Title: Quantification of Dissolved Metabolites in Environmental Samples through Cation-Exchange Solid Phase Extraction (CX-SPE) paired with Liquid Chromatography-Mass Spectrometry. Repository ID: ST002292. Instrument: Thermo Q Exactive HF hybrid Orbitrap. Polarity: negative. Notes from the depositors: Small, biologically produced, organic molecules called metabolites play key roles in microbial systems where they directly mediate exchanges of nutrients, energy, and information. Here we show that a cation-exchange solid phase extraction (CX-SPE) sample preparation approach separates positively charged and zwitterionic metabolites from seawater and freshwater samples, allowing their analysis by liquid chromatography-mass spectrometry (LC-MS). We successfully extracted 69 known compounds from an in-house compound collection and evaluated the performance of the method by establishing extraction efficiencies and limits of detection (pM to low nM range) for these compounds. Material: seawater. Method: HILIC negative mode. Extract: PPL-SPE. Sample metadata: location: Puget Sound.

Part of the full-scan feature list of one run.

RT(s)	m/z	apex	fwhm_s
307	61.004	6.0e4	24
307	170.046	5.1e4	27
308	160.062	1.2e5	9
308	148.062	1.2e5	8
308	191.094	1.1e5	5
308	104.024	1.0e5	8
308	151.062	9.4e4	19
308	142.040	7.7e4	42
308	176.057	7.1e4	18
308	200.057	7.0e4	8
308	94.040	6.2e4	10
308	108.045	5.5e4	13
308	220.084	4.8e4	11
308	160.070	4.7e4	9
308	189.089	4.6e4	9
308	124.039	3.7e4	12
309	174.048	2.2e5	25
309	212.874	4.8e4	25
309	211.280	4.8e4	46
310	155.034	9.9e4	26
310	109.051	5.8e4	20
311	149.076	7.1e4	22
311	327.109	3.8e4	19
312	172.121	8.9e4	20
312	175.098	3.9e4	34
312	228.205	3.6e4	33
313	108.056	2.2e5	45
313	111.044	7.6e4	38
313	178.062	5.3e4	49
313	248.080	4.3e4	34
314	168.066	4.6e4	19
314	175.049	4.2e4	14
314	136.942	3.9e4	27
315	196.025	7.2e4	45
315	61.010	4.8e4	9
316	129.055	2.0e5	33
316	87.008	1.6e5	209
316	141.001	9.2e4	88
316	212.134	4.7e4	28
317	93.008	1.9e5	4
317	167.053	1.2e5	43
317	146.035	1.1e5	14
317	146.055	5.4e4	17
317	151.051	5.2e4	53
317	252.101	4.6e4	11
317	309.110	3.9e4	12
317	474.287	3.6e4	6
318	76.987	8.0e4	14
318	94.996	5.2e4	79
318	99.044	4.8e4	57
318	139.975	3.6e4	10
319	127.039	4.8e4	38
321	129.091	7.3e4	166
321	151.039	3.6e4	47
322	154.025	6.6e4	17
322	61.004	6.3e4	11
322	181.062	4.2e4	8
322	285.271	4.0e4	29
323	122.967	1.2e5	78
323	230.105	6.2e4	13
323	117.045	5.7e4	75
323	94.962	5.1e4	54
323	229.084	4.8e4	26
323	176.094	4.8e4	27
323	147.056	4.7e4	18
323	267.100	4.3e4	40
325	61.996	2.5e5	5
325	158.035	4.4e4	34
328	177.078	2.5e5	5
328	162.067	2.1e5	15
328	123.067	1.8e5	4
328	121.040	1.7e5	7
328	119.061	1.3e5	11
328	161.046	1.2e5	22
328	156.056	1.1e5	15
328	188.058	9.6e4	12
328	158.047	9.0e4	8
328	110.043	8.4e4	8
328	133.059	7.3e4	17
328	167.034	6.0e4	15
328	178.073	5.8e4	44
328	218.104	5.8e4	5
328	193.073	5.7e4	15
328	149.083	5.4e4	19
328	169.052	5.1e4	62
328	76.003	4.6e4	12
328	125.071	4.6e4	7
328	238.085	4.1e4	18
328	223.073	4.0e4	55
329	227.105	5.3e4	14
329	215.129	3.8e4	38
330	183.004	4.2e4	42
330	226.073	3.7e4	19
331	203.056	4.1e4	39
331	209.934	3.7e4	37
333	260.130	3.7e4	44
334	293.177	1.0e5	152
334	125.899	4.2e4	62
334	117.019	4.0e4	20
335	311.169	2.1e5	312
